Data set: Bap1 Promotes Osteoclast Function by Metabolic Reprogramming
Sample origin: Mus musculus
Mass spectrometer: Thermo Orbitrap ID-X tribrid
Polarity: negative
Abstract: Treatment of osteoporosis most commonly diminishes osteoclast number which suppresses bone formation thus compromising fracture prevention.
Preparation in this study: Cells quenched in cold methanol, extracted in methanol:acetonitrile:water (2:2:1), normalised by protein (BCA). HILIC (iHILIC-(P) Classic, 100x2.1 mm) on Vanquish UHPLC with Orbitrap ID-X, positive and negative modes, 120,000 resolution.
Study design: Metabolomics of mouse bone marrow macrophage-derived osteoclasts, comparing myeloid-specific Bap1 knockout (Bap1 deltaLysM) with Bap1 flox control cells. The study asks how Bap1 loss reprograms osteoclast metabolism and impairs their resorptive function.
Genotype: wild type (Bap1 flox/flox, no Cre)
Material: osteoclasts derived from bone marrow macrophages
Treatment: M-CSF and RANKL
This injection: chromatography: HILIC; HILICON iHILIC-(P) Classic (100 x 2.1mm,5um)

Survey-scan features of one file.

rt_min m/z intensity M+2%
7.89 338.066 2.3e4 -
7.89 118.942 2.0e4 -
7.89 505.988 1.5e4 -
7.89 780.896 6.1e3 -
7.89 95.952 3.2e3 -
7.89 263.476 2.3e3 -
7.89 238.892 1.7e3 -
7.92 98.956 5.0e4 -
7.92 96.962 1.3e4 -
7.92 174.937 1.3e4 -
7.92 216.909 1.0e4 -
7.92 252.915 8.7e3 -
7.92 97.959 7.0e3 -
7.92 98.964 6.7e3 -
7.92 270.925 6.5e3 -
7.92 194.937 4.8e3 -
7.92 570.325 2.9e3 -
7.92 336.859 2.7e3 -
7.92 645.093 2.2e3 -
7.92 180.942 2.1e3 -
7.92 134.916 1.8e3 -
7.92 184.986 1.8e3 -
7.95 742.068 4.3e4 -
7.98 174.957 2.2e4 -
7.98 588.075 1.8e4 -
7.98 100.986 1.7e4 -
7.98 309.506 8.0e3 -
7.98 293.534 2.5e3 -
7.98 260.125 2.4e3 -
7.98 402.011 2.3e3 -
7.98 764.046 2.0e3 -
7.98 242.115 1.9e3 -
7.98 457.539 1.7e3 -
8.01 93.009 3.6e4 -
8.01 116.928 1.8e4 -
8.01 93.001 1.7e4 -
8.01 194.906 1.2e4 -
8.01 275.089 1.2e4 -
8.01 634.072 5.3e3 -
8.01 488.564 5.0e3 -
8.01 68.014 4.7e3 -
8.01 235.954 3.3e3 -
8.01 288.132 2.9e3 -
8.01 166.957 2.7e3 -
8.01 745.374 2.4e3 -
8.01 164.035 2.4e3 -
8.01 774.387 1.8e3 -
8.01 133.052 1.8e3 -
8.01 146.036 1.7e3 -
8.05 261.073 2.6e4 -
8.05 144.975 1.1e4 -
8.05 114.936 7.0e3 -
8.05 243.062 3.7e3 -
8.05 144.030 2.9e3 -
8.08 156.946 4.1e4 -
8.08 247.057 3.4e4 -
8.08 289.068 2.0e4 -
8.08 113.036 1.0e4 -
8.08 271.057 7.7e3 -
8.08 67.905 1.7e3 -
8.11 633.128 2.6e4 8
8.11 229.047 1.4e4 -
8.11 91.040 1.0e4 -
8.11 611.168 7.5e3 -
8.11 272.089 5.2e3 -
8.11 68.017 4.6e3 -
8.11 164.072 4.4e3 -
8.11 709.116 4.2e3 -
8.11 141.021 3.9e3 -
8.11 611.181 3.7e3 -
8.11 68.018 2.5e3 -
8.11 259.119 1.7e3 -
8.14 128.035 3.8e4 -
8.14 306.067 2.9e4 -
8.14 67.906 2.6e4 -
8.14 67.905 2.6e4 -
8.14 121.041 1.8e4 -
8.14 100.986 1.6e4 -
8.14 75.009 1.5e4 -
8.14 101.024 1.2e4 -
8.14 82.041 7.8e3 -
8.14 105.936 6.7e3 -
8.14 173.495 5.0e3 -
8.14 269.213 4.9e3 -
8.14 306.568 4.4e3 -
8.14 304.061 3.8e3 -
8.14 338.048 2.9e3 -
8.14 649.103 2.5e3 -
8.14 201.113 2.1e3 -
8.14 77.014 2.0e3 -
8.14 152.786 2.0e3 -
8.14 122.036 1.9e3 -
8.14 152.788 1.8e3 -
8.14 186.114 1.7e3 -
8.14 203.056 1.6e3 -
8.17 633.126 1.9e4 12
8.17 196.939 1.2e4 -
8.17 787.111 1.0e4 -
8.17 88.988 7.8e3 -
8.17 634.126 4.1e3 -
8.17 241.217 3.8e3 -
8.17 175.025 3.0e3 -
8.17 380.015 2.9e3 -
8.17 809.092 2.8e3 -
8.17 107.025 2.5e3 -
8.17 327.309 2.0e3 -
8.17 633.579 1.9e3 -
8.17 336.040 1.8e3 -
8.17 213.150 1.8e3 -
8.20 354.061 3.8e4 -
8.20 91.030 1.7e4 -
8.20 130.041 2.7e3 -
8.20 272.934 1.7e3 -
8.23 100.986 1.7e4 -
8.23 101.024 1.2e4 -
8.23 477.542 2.9e3 -
8.23 252.934 1.9e3 -
8.26 191.017 2.2e4 -
8.26 78.959 9.7e3 -
8.26 96.977 6.8e3 -
8.29 124.007 5.8e3 -
8.29 191.012 2.5e3 -
8.29 622.558 2.2e3 -
8.32 191.025 1.1e4 -
8.32 129.019 9.6e3 -
8.32 147.030 6.9e3 -
8.32 174.961 3.8e3 -
8.32 156.942 2.6e3 -
8.32 191.038 2.0e3 -
8.36 87.009 2.2e4 -
8.36 212.989 1.1e4 -
8.36 126.989 8.7e3 -
8.36 85.030 7.8e3 -
8.36 168.999 5.1e3 -
8.36 173.009 4.8e3 -
8.36 217.016 4.2e3 -
8.36 231.000 2.8e3 -
8.36 213.002 2.7e3 -
8.36 293.997 2.2e3 -
8.36 366.984 2.2e3 -
8.39 101.024 1.0e4 -
8.39 294.994 8.5e3 -
8.39 191.027 8.2e3 -
8.39 363.036 5.1e3 -
8.39 191.029 3.0e3 -
8.39 181.014 2.4e3 -
8.39 273.010 1.7e3 -
8.39 388.951 1.7e3 -
8.42 87.009 2.0e4 -
8.42 442.019 3.9e3 -
8.42 573.114 2.4e3 -
8.42 160.893 1.8e3 -
8.45 94.990 3.6e3 -
8.45 156.895 2.0e3 -
8.45 573.121 1.9e3 -
8.48 116.928 1.9e4 -
8.48 99.020 1.8e4 -
8.48 93.002 1.2e4 -
8.48 78.959 1.1e4 -
8.48 174.961 6.2e3 -
8.48 162.893 3.7e3 -
8.48 653.585 2.6e3 -
8.48 159.894 2.0e3 -
8.48 189.041 1.8e3 -
8.51 175.960 6.3e3 -
8.51 477.052 1.9e3 -
8.54 86.975 1.6e4 -
8.54 96.978 5.2e3 -
8.54 622.068 4.2e3 -
8.54 535.088 4.1e3 -
8.54 173.497 4.1e3 -
8.54 161.009 2.7e3 -
8.58 100.986 1.4e4 -
8.58 279.234 2.6e3 -
8.58 106.965 2.6e3 -
8.64 258.183 9.6e3 -
8.67 97.041 8.8e3 -
8.67 174.962 5.2e3 -
8.67 394.885 4.1e3 -
8.67 174.963 2.3e3 -
8.67 174.965 1.9e3 -
8.70 196.939 3.7e4 -
8.70 96.960 1.9e4 -
8.70 93.001 1.7e4 -
8.70 91.030 1.6e4 -
8.70 526.883 5.1e3 -
8.70 147.030 3.2e3 -
8.70 272.934 2.5e3 -
8.70 358.905 2.0e3 -
8.73 134.047 1.8e4 -
8.73 176.961 6.9e3 -
8.76 130.087 2.2e4 -
8.76 99.020 1.7e4 -
8.76 158.950 4.3e3 -
8.76 141.021 3.7e3 -
8.79 112.986 4.3e4 -
8.79 83.025 3.1e4 -
8.79 96.960 1.9e4 -
8.79 123.902 1.9e4 -
8.79 126.905 1.0e4 -
8.79 372.890 3.0e3 -
8.79 338.989 2.9e3 -
8.79 118.030 2.4e3 -
8.83 350.920 4.7e4 -
8.83 196.939 3.9e4 -
8.83 214.937 1.7e4 -
8.83 485.346 7.5e3 -
8.83 526.886 5.3e3 -
8.83 548.865 5.0e3 -
8.83 138.935 4.7e3 -
8.83 256.947 4.3e3 -
8.83 147.030 4.1e3 -
8.83 392.877 3.6e3 -
8.83 642.068 2.1e3 -
8.83 414.859 2.0e3 -
8.83 327.346 1.7e3 -
8.83 572.812 1.6e3 -
8.86 155.002 9.7e3 -
8.86 111.020 8.6e3 -
8.86 82.041 6.7e3 -
8.86 173.009 3.5e3 -
8.86 216.934 2.2e3 -
8.86 153.067 1.6e3 -
8.89 101.024 1.3e4 -
8.89 80.965 8.6e3 -
8.89 548.868 7.0e3 -
8.89 555.372 2.6e3 -
8.89 570.848 2.4e3 -
8.92 130.087 2.6e4 -
8.95 128.035 3.5e4 -
8.95 91.030 1.5e4 -
8.95 126.905 9.0e3 -
8.95 215.937 2.1e3 -
8.95 199.957 2.0e3 -
8.98 93.009 3.6e4 -
8.98 114.936 5.1e3 -
8.98 219.992 3.0e3 -
8.98 289.010 2.9e3 -
8.98 358.907 2.4e3 -
8.98 351.311 1.9e3 -
9.01 100.986 1.7e4 -
9.04 86.975 1.1e4 -
9.04 126.905 9.9e3 -
9.04 326.845 6.5e3 -
9.04 370.056 4.2e3 -
9.04 274.882 2.9e3 -
9.04 156.942 2.9e3 -
9.04 497.065 2.5e3 -
9.04 325.848 2.1e3 -
9.04 326.347 1.8e3 -
9.04 207.015 1.8e3 -
9.04 352.925 1.6e3 -
9.08 296.882 1.7e3 -
9.11 134.047 1.6e4 -
9.11 95.980 1.0e4 -
9.11 305.875 1.8e3 -
9.14 96.960 1.5e4 -
9.14 116.035 1.4e4 -
9.14 86.975 1.1e4 -
9.14 156.950 3.8e3 -
9.14 316.860 1.7e3 -
9.17 91.030 1.5e4 -
9.17 80.965 8.6e3 -
9.17 394.886 3.5e3 -
9.17 210.992 1.8e3 -
9.23 112.937 1.0e4 -
9.23 201.136 4.5e3 -
9.23 87.004 2.9e3 -
9.27 91.030 1.4e4 -
9.27 200.953 7.1e3 -
9.27 548.868 5.1e3 -
9.27 270.813 3.3e3 -
9.27 306.077 2.6e3 -
9.27 386.278 2.0e3 -
9.27 483.331 1.9e3 -
9.30 123.902 2.1e4 -
9.30 116.072 1.2e4 -
9.30 96.977 6.7e3 -
9.30 174.988 4.4e3 -
9.30 235.923 2.1e3 -
9.30 156.041 1.7e3 -
9.36 88.004 9.5e3 -
9.36 156.951 3.1e3 -
9.36 209.009 2.1e3 -
9.39 121.041 1.6e4 -
9.39 156.945 1.5e4 -
9.39 570.848 3.0e3 -
9.42 147.030 3.5e3 -
9.42 512.320 3.0e3 -
9.42 294.179 3.0e3 -
9.42 358.906 2.3e3 -
9.42 165.019 1.6e3 -
9.45 93.009 3.5e4 -
9.45 93.001 1.9e4 -
9.45 91.040 1.2e4 -
9.45 414.283 3.0e3 -
9.45 330.911 2.5e3 -
9.45 132.020 2.2e3 -
9.45 87.020 1.8e3 -
9.45 133.052 1.7e3 -
9.45 128.072 1.7e3 -
9.49 121.041 1.7e4 -
9.49 194.906 1.6e4 -
9.49 82.041 9.2e3 -
9.49 88.004 8.8e3 -
9.49 97.041 8.7e3 -
9.49 114.936 4.9e3 -
9.49 526.886 4.8e3 -
9.49 93.019 4.1e3 -
9.49 100.004 2.3e3 -
9.49 528.316 2.0e3 -
9.52 196.939 4.0e4 -
9.52 294.890 2.5e3 -
9.52 140.035 2.1e3 -
9.52 485.320 1.9e3 -
9.55 234.924 4.1e4 -
9.55 116.928 2.0e4 -
9.55 156.945 1.5e4 -
9.55 111.020 9.5e3 -
9.55 126.905 9.3e3 -
9.55 114.056 7.3e3 -
9.55 548.867 5.5e3 -
9.55 312.901 2.9e3 -
9.55 195.906 2.5e3 -
9.55 394.872 2.0e3 -
9.55 543.327 1.7e3 -
9.58 121.041 1.5e4 -
9.58 569.341 2.3e3 -
9.61 117.929 2.2e3 -
9.64 112.986 4.2e4 -
9.64 123.902 2.0e4 -
9.64 101.024 1.5e4 -
9.64 372.261 2.8e3 -
9.68 100.986 1.9e4 -
9.68 95.980 6.6e3 -
9.71 107.050 2.6e3 -
9.71 133.052 1.6e3 -
9.74 392.877 3.9e3 -
9.74 442.289 3.8e3 -
9.74 400.268 1.9e3 -
9.77 95.980 9.4e3 -
9.77 317.860 2.6e3 -
9.80 127.051 3.9e3 -
9.84 372.903 1.3e4 -
9.84 144.975 1.2e4 -
9.84 88.004 8.7e3 -
9.84 327.839 7.3e3 -
9.84 252.934 6.7e3 -
9.84 196.976 4.5e3 -
9.84 336.845 2.5e3 -
9.84 358.838 1.9e3 -
9.84 156.952 1.8e3 -
9.87 130.087 2.5e4 -
9.87 116.928 1.6e4 -
9.87 116.072 1.2e4 -
9.87 93.035 4.1e3 -
9.87 441.283 1.8e3 -
9.90 128.035 3.6e4 -
9.90 83.025 2.8e4 -
9.90 87.009 1.5e4 -
9.90 526.885 3.7e3 -
9.90 138.031 3.0e3 -
9.90 178.915 2.7e3 -
9.90 415.268 2.4e3 -
9.90 105.046 1.8e3 -
9.90 592.829 1.8e3 -
9.93 91.030 1.7e4 -
9.93 73.029 4.9e3 -
9.93 138.020 1.9e3 -
9.93 278.930 1.6e3 -
9.96 130.041 2.7e3 -
9.99 116.928 1.6e4 -
9.99 199.957 1.7e3 -
10.03 116.035 1.3e4 -
10.03 95.980 8.0e3 -
10.03 160.025 2.4e3 -
10.06 86.975 8.4e3 -
10.06 256.906 2.6e3 -
10.06 170.082 2.1e3 -
10.09 91.040 1.1e4 -
10.09 443.274 3.4e3 -
10.12 196.939 4.2e4 -
10.12 100.986 2.6e4 -
10.12 144.975 1.5e4 -
10.12 142.051 6.8e3 -
10.12 90.010 6.3e3 -
10.12 344.230 4.0e3 -
10.12 235.954 3.8e3 -
10.12 125.024 3.1e3 -
10.12 236.931 2.7e3 -
10.12 278.942 2.5e3 -
10.12 172.063 1.7e3 -
10.16 78.959 6.7e3 -
10.16 103.999 2.1e3 -
10.19 238.890 4.5e4 -
10.19 95.980 9.2e3 -
10.19 274.916 2.0e3 -
10.22 88.040 2.7e4 -
10.22 473.285 5.2e3 -
10.22 134.036 2.3e3 -
